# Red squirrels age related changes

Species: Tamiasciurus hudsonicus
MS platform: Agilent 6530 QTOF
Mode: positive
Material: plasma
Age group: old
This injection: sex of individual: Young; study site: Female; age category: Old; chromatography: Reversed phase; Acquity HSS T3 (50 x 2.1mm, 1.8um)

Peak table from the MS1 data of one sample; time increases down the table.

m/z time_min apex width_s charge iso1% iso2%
259.097 17.21 2.5e3 4 - - -
129.983 17.21 2.7e3 82 - - -
355.245 17.22 2.5e3 4 1 28 -
239.162 17.23 5.1e3 5 - - -
353.231 17.23 3.6e3 7 - - -
199.169 17.23 3.5e3 5 - - -
341.168 17.24 8.1e3 5 1 21 21
303.217 17.24 6.3e3 5 1 23 -
357.137 17.24 3.6e3 4 - - -
140.993 17.24 2.7e3 17 - - -
276.200 17.25 8.6e3 5 1 19 -
305.176 17.26 2.5e3 5 - - -
185.153 17.26 2.7e3 6 - - -
443.233 17.26 2.7e3 7 - - -
142.966 17.27 5.6e3 478 - - -
207.136 17.27 3.3e3 6 - - -
143.996 17.30 3.2e3 7 - - -
349.203 17.35 3.4e3 6 1 25 -
371.185 17.35 3.4e3 5 1 24 -
237.149 17.36 4.7e3 6 - - -
235.134 17.36 4.5e3 3 - - -
335.189 17.36 3.0e3 4 1 21 -
140.990 17.36 2.8e3 6 - - -
213.151 17.37 3.4e3 4 - - -
213.149 17.39 3.2e3 5 - - -
96.962 17.41 3.8e3 465 - - -
345.172 17.41 2.6e3 4 1 29 -
139.965 17.42 3.5e3 410 - - -
359.220 17.43 4.2e3 6 1 29 -
186.985 17.43 2.8e3 8 - - -
343.178 17.43 2.6e3 11 - - -
143.031 17.45 2.6e3 67 - - -
207.608 17.46 3.7e3 5 - - -
383.172 17.46 3.2e3 11 1 25 -
283.176 17.46 3.9e3 5 - - -
230.248 17.47 7.7e3 5 1 14 -
134.565 17.49 3.4e3 5 - - -
273.103 17.50 4.7e3 7 - - -
217.084 17.52 4.6e3 6 1 18 -
158.055 17.53 1.5e4 6 2 23 -
149.060 17.53 1.1e4 6 1 17 -
234.589 17.53 5.4e3 4 - - -
140.993 17.53 3.0e3 21 - - -
137.542 17.53 2.8e3 6 - - -
312.068 17.53 2.6e3 6 - - -
279.055 17.54 6.2e3 6 - - -
303.232 17.54 5.8e3 4 1 27 -
326.046 17.54 3.2e3 5 - - -
321.243 17.55 9.8e3 5 1 23 -
193.124 17.55 3.6e3 4 - - -
309.202 17.55 2.5e3 9 - - -
357.207 17.56 3.0e3 6 1 30 -
277.180 17.58 4.2e3 5 1 21 -
140.989 17.58 2.6e3 6 - - -
290.268 17.60 1.3e4 6 1 19 -
386.291 17.61 8.4e3 6 1 21 -
274.275 17.61 3.5e3 5 - - -
343.160 17.63 4.7e3 4 1 23 -
390.285 17.63 3.3e3 5 - - -
342.152 17.63 3.1e3 5 - - -
186.985 17.63 3.0e3 19 1 12 19
217.196 17.63 2.6e3 5 - - -
289.238 17.64 1.2e4 5 - - -
327.187 17.64 9.7e3 5 1 19 -
235.205 17.64 9.2e3 5 1 19 -
334.295 17.66 4.0e3 5 - - -
143.995 17.67 3.1e3 6 - - -
373.206 17.67 3.1e3 5 1 26 -
172.169 17.71 9.6e3 5 1 16 -
194.145 17.71 2.9e3 2 - - -
249.182 17.72 3.7e3 6 1 19 -
519.257 17.75 3.1e3 5 1 37 -
461.255 17.76 4.5e3 6 1 39 -
434.255 17.76 5.3e3 4 1 34 -
456.237 17.76 4.6e3 4 1 34 -
301.286 17.78 3.5e3 6 1 23 -
129.982 17.80 2.5e3 23 - - -
357.205 17.82 3.8e3 8 1 26 -
140.995 17.82 3.3e3 5 - - -
315.196 17.82 2.8e3 7 1 29 -
295.191 17.83 8.3e3 6 - - -
273.183 17.84 3.9e3 5 - - -
233.189 17.84 2.6e3 5 - - -
317.188 17.85 4.9e3 4 - - -
430.317 17.85 2.9e3 5 - - -
515.300 17.86 9.3e3 4 1 33 -
421.274 17.86 8.8e3 5 1 34 9
422.277 17.86 3.0e3 5 - - -
515.298 17.87 8.6e3 5 1 35 -
403.264 17.87 3.4e3 5 1 40 -
230.249 17.88 8.8e3 6 1 19 -
583.327 17.88 3.3e3 5 1 39 -
601.338 17.88 3.3e3 5 1 41 22
677.351 17.89 6.8e3 5 1 39 16
143.959 17.90 7.7e3 6 - - -
143.961 17.91 8.0e3 76 - - -
223.134 17.93 2.9e3 3 - - -
550.315 17.94 2.8e3 5 - - -
140.994 17.95 2.9e3 12 - - -
291.158 17.97 1.3e4 5 - - -
